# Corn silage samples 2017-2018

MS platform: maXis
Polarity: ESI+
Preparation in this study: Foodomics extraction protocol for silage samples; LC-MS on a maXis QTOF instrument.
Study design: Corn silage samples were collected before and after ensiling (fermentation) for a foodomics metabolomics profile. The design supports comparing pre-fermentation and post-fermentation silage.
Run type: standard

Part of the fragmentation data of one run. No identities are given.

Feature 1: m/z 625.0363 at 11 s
strong (>30%): 622.0287
medium (5-30%): 623.0317 540.0065
weak (<5%): 558.0168 477.9901 475.9953 455.9881 393.9723

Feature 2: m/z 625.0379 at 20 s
strong (>30%): 622.0289
medium (5-30%): 623.0316 540.0067
weak (<5%): 558.0173 477.9898 475.9945 455.9882 393.9722

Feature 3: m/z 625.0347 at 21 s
strong (>30%): 622.0286
medium (5-30%): 623.0320 540.0067
weak (<5%): 558.0175 477.9904 475.9949 455.9886 393.9718

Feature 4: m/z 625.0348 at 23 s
strong (>30%): 622.0286
medium (5-30%): 623.0314 540.0067 477.9904
weak (<5%): 558.0161 475.9949 455.9888 393.9724

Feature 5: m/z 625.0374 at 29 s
strong (>30%): 622.0287
medium (5-30%): 623.0325 540.0060
weak (<5%): 558.0173 477.9897 475.9949 455.9889 393.9717

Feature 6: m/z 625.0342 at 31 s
strong (>30%): 622.0289
medium (5-30%): 623.0320 540.0069
weak (<5%): 558.0171 477.9903 475.9941 455.9877 393.9721

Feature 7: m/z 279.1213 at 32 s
strong (>30%): 238.0876 182.0605
medium (5-30%): 210.0928 210.0559
weak (<5%): 279.1230 211.0623 201.0485 194.0605 130.9992 112.9889

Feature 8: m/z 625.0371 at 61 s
strong (>30%): 622.0288
medium (5-30%): 623.0317 540.0067
weak (<5%): 558.0172 477.9903 475.9950 455.9888 393.9714

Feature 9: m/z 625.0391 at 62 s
strong (>30%): 622.0284
medium (5-30%): 623.0314 540.0063
weak (<5%): 558.0172 477.9903 475.9940 455.9881 393.9707

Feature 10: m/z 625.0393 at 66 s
strong (>30%): 622.0289
medium (5-30%): 623.0322 540.0063
weak (<5%): 558.0172 477.9909 475.9936 455.9889 393.9717

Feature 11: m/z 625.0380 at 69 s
strong (>30%): 622.0288
medium (5-30%): 623.0314 540.0065
weak (<5%): 558.0177 477.9898 475.9945 455.9881 393.9728

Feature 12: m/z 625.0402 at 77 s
strong (>30%): 622.0287
medium (5-30%): 623.0322 540.0065
weak (<5%): 558.0167 477.9903 475.9952 455.9893 393.9720

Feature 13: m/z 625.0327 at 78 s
strong (>30%): 622.0289
medium (5-30%): 623.0322 540.0066
weak (<5%): 558.0167 477.9901 475.9948 455.9889 393.9721

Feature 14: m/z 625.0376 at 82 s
strong (>30%): 622.0287
medium (5-30%): 623.0312 540.0067
weak (<5%): 558.0170 477.9903 475.9948 455.9893 393.9720

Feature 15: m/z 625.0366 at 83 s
strong (>30%): 622.0289
medium (5-30%): 623.0314 540.0067
weak (<5%): 558.0175 477.9906 475.9946 455.9882 393.9719

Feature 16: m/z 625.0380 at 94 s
strong (>30%): 622.0291
medium (5-30%): 623.0317 540.0067 477.9907
weak (<5%): 558.0176 475.9951 455.9885 413.9779 393.9723

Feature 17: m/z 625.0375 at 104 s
strong (>30%): 622.0286
medium (5-30%): 623.0317 540.0063
weak (<5%): 558.0179 477.9897 475.9951 455.9879 393.9721

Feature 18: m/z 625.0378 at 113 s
strong (>30%): 622.0287
medium (5-30%): 623.0317 540.0066
weak (<5%): 558.0167 477.9903 475.9949 455.9894 393.9721

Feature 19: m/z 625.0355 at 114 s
strong (>30%): 622.0289
medium (5-30%): 623.0319 540.0063
weak (<5%): 558.0168 477.9909 475.9940 455.9883 393.9719

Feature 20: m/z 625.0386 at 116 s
strong (>30%): 622.0287
medium (5-30%): 623.0318 540.0067
weak (<5%): 558.0175 477.9904 475.9951 455.9885 393.9722

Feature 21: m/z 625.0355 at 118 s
strong (>30%): 622.0286
medium (5-30%): 623.0315 540.0062
weak (<5%): 558.0176 477.9906 475.9955 455.9887 393.9719

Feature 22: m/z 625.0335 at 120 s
strong (>30%): 622.0287
medium (5-30%): 623.0317 540.0067
weak (<5%): 558.0168 541.0091 477.9908 475.9950 455.9876 393.9712

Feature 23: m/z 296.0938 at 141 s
strong (>30%): 296.0917 236.0730
medium (5-30%): 268.0602 180.0834 168.0852
weak (<5%): 269.0616 240.0677 237.1126 237.0828 235.1329 200.0685

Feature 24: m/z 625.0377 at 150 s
strong (>30%): 622.0290
medium (5-30%): 623.0319 540.0068
weak (<5%): 558.0174 477.9904 475.9948 455.9885 393.9721

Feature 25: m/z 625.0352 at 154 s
strong (>30%): 622.0289
medium (5-30%): 623.0318 540.0068
weak (<5%): 558.0166 477.9899 475.9946 455.9887 393.9715

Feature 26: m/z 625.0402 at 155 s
strong (>30%): 622.0286
medium (5-30%): 623.0315 540.0067
weak (<5%): 558.0165 477.9906 475.9952 455.9879 393.9722

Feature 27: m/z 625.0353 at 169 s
strong (>30%): 622.0291
medium (5-30%): 623.0317 540.0068
weak (<5%): 558.0171 477.9904 475.9956 455.9886 393.9716

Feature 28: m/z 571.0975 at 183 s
strong (>30%): 301.0743
medium (5-30%): 302.0771 295.1175 293.0146
weak (<5%): 303.0734 293.1456 156.0124 146.0694

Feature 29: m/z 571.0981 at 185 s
strong (>30%): 301.0746
medium (5-30%): 303.0711 302.0762 295.1199 293.0170
weak (<5%): 344.9966 326.9914 315.0012 308.9735 294.0176 293.1733 271.0333 226.0287 156.0141

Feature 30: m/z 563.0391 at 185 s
strong (>30%): 293.0165
medium (5-30%): 363.0149 326.9827 315.0009 308.9822 295.1164 295.0089 294.0162 283.1177 267.1223
weak (<5%): 469.1417 344.9985 271.0275

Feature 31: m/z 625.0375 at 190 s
strong (>30%): 622.0288
medium (5-30%): 623.0318 540.0067
weak (<5%): 558.0176 477.9900 475.9946 455.9890 393.9720

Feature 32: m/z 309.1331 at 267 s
strong (>30%): 156.0776 108.0457
medium (5-30%): 245.1043 218.0269 173.0592 156.0119 155.0706 154.0619 92.0501
weak (<5%): 307.1553 249.1080 236.0348 219.1384 193.0867 157.0819 157.0530 131.0047 127.0504 125.0620 119.0846 110.0623 109.0475 107.0888

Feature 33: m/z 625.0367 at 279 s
strong (>30%): 622.0287
medium (5-30%): 623.0317 540.0065
weak (<5%): 558.0173 477.9906 475.9941 455.9881 393.9716

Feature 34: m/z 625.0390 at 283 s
strong (>30%): 622.0287
medium (5-30%): 623.0320 540.0067
weak (<5%): 558.0167 477.9905 475.9946 455.9877 393.9716

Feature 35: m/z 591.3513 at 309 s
strong (>30%): 278.1912
medium (5-30%): 279.1953 233.1336
weak (<5%): 280.1995 234.1384 123.0406 117.0699

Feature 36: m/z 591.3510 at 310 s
strong (>30%): 278.1912
medium (5-30%): 279.1963 234.1349 233.1353 123.0437
weak (<5%): 295.1169 285.1361 281.1386 271.1244 269.1388 237.1151 219.1017 210.0831 197.0788 191.0869 181.0833 179.0687 169.1219 153.0221 139.0779 137.0589 121.1012 117.0687 99.0468 91.0550

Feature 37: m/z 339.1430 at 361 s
strong (>30%): 337.1242
medium (5-30%): 336.1242
weak (<5%): 309.0922 209.0795

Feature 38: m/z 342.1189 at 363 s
strong (>30%): 268.0982
medium (5-30%): 342.1228 334.0994 333.1126 328.1019 314.0883 298.0744 286.1118 280.0651 269.1026 212.1118 184.1141
weak (<5%): 319.0991 316.0861 305.0824 276.0914 258.0820 248.1395 240.1004 240.0686 209.0811 186.0918 179.1467 177.0960 151.0778 147.1161 135.0439 123.0421

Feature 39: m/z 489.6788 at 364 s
strong (>30%): 342.1190 333.1142 328.1032 268.0983
medium (5-30%): 489.6797 388.1099 343.1204 334.1098 319.0995 316.0843 314.0874 305.0841 298.0758 269.1018
weak (<5%): 370.0966 360.0775 342.0677 336.1218 329.1077 320.1024 315.0944 286.1062 280.0637 276.0895 123.0430

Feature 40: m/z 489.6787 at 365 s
strong (>30%): 342.1189 333.1145 328.1026 314.0872 268.0978
medium (5-30%): 489.6770 388.1095 370.0984 343.1167 336.1199 334.1119 329.1029 319.0976 316.0836 305.0797 298.0793 269.0981 209.0807 197.0810 109.0636
weak (<5%): 390.1253 378.0901 360.0818 315.0959 227.1314 223.0984 165.0866 123.0409

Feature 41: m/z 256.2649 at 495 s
strong (>30%): 256.2654
medium (5-30%): 159.1137 149.1326 139.0754 137.0975 123.0835 121.1018 116.1114 111.0466 109.1019 109.0629 102.0946 97.1039 97.0648 88.0782
weak (<5%): 186.1882 172.0930 144.1378

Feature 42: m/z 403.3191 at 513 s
strong (>30%): 403.3200
medium (5-30%): 311.2983 255.1220 183.0609 165.0544 137.0586 123.0819 123.0431 97.0653
weak (<5%): 401.3076 311.1473 271.1144 197.1333 191.0677 165.0910 163.1132 133.1027 111.0807 101.0594

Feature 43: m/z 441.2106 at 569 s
strong (>30%): 237.1157 209.0795 193.0855 123.0429
medium (5-30%): 441.2121 439.2296 369.1839 295.1546 293.1378 283.1216 267.1210 255.1228 253.1056 251.1275 235.1344 225.0751 223.0972 221.1159 195.1007 181.0835 179.1072 179.0689 177.0903 165.0547 138.0666 137.0589 135.0813 123.0832

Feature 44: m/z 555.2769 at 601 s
strong (>30%): 311.1459 267.1205 237.1114 195.0992 193.0858 181.0835 123.0427
medium (5-30%): 325.1583 323.1515 309.1335 295.1502 295.1164 283.1128 277.1402 265.1077 253.1427 251.1284 235.1330 223.0956 209.0781 207.1005 197.0805 179.1045 179.0701 163.0741 137.0983 137.0585 121.0642

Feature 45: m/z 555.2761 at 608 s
strong (>30%): 311.1493 307.1530 295.1521 295.1163 267.1211 251.1264 237.1131 221.1174 209.0803 197.0786 195.1001 193.0849 181.0846 179.0690 137.0577 123.0436
medium (5-30%): 555.2757 353.1588 323.1481 297.1333 293.1331 283.1160 281.1360 279.1176 235.1336 223.0952 177.0919 123.0820

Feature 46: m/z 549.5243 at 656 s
strong (>30%): 547.5084 547.3686 532.5162 531.5151 293.1729 293.1350 279.1227 271.1169 251.1278 235.1335 211.0952 209.0808 197.0799 195.1009 193.0857 181.0858 179.0694 163.1511 151.1492 137.1335 137.0984 123.1176 123.0833 123.0435 111.1186 111.0829 109.1023 97.0667

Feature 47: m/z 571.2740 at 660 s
strong (>30%): 569.4885 569.2949 329.1570 327.1431 323.1490 311.1461 295.1530 283.1181 255.1174 251.1267 237.1103 223.0962 211.0938 209.0794 207.1014 197.0799 195.1004 193.0871 181.0856 179.0690 163.0753 137.0966 137.0581 123.0812 123.0425 113.0610
medium (5-30%): 235.1333 97.0649

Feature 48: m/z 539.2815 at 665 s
strong (>30%): 282.2802
medium (5-30%): 537.2603 323.1459 311.1454 299.3060 295.1530 295.1167 283.2827 283.1163 281.2968 253.1077 251.1268 237.1116 235.1293 223.0961 221.1170 209.0810 207.0990 197.0801 195.0999 193.0873 181.0855 179.1074 169.0881 163.0779 137.0594 123.0826 123.0428

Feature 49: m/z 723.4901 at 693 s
strong (>30%): 685.4355 663.4540 608.3948 607.3909 552.3339 551.3289 495.2675
medium (5-30%): 686.4376 665.4623 664.4572 609.3997 553.3345 496.2694 439.2033
weak (<5%): 687.4395 497.2720 440.2097 383.1436 351.1820 237.1145 209.0806 197.0794 137.0596 123.0435

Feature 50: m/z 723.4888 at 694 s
strong (>30%): 685.4338 664.4550 663.4536 608.3943 607.3910 552.3317 551.3292 495.2673
medium (5-30%): 686.4388 665.4599 609.3968 553.3360 496.2706 440.2096 439.2052
weak (<5%): 687.4404 497.2749 383.1426 329.1597 323.1469 237.1116 223.0954 211.0952 209.0799 137.0966 137.0596 123.0809 123.0423

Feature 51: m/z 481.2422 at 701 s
strong (>30%): 479.2811 237.1115 235.1319 225.1257 193.0850 123.0421
medium (5-30%): 481.2457 295.1543 293.1371 277.1448 255.1205 253.1075 251.1255 224.1192 223.0924 221.1169 209.0779 195.1001 181.0860 179.0686 139.1114 139.0752 137.0963 137.0600 123.0816 121.1019 109.1019 109.0663
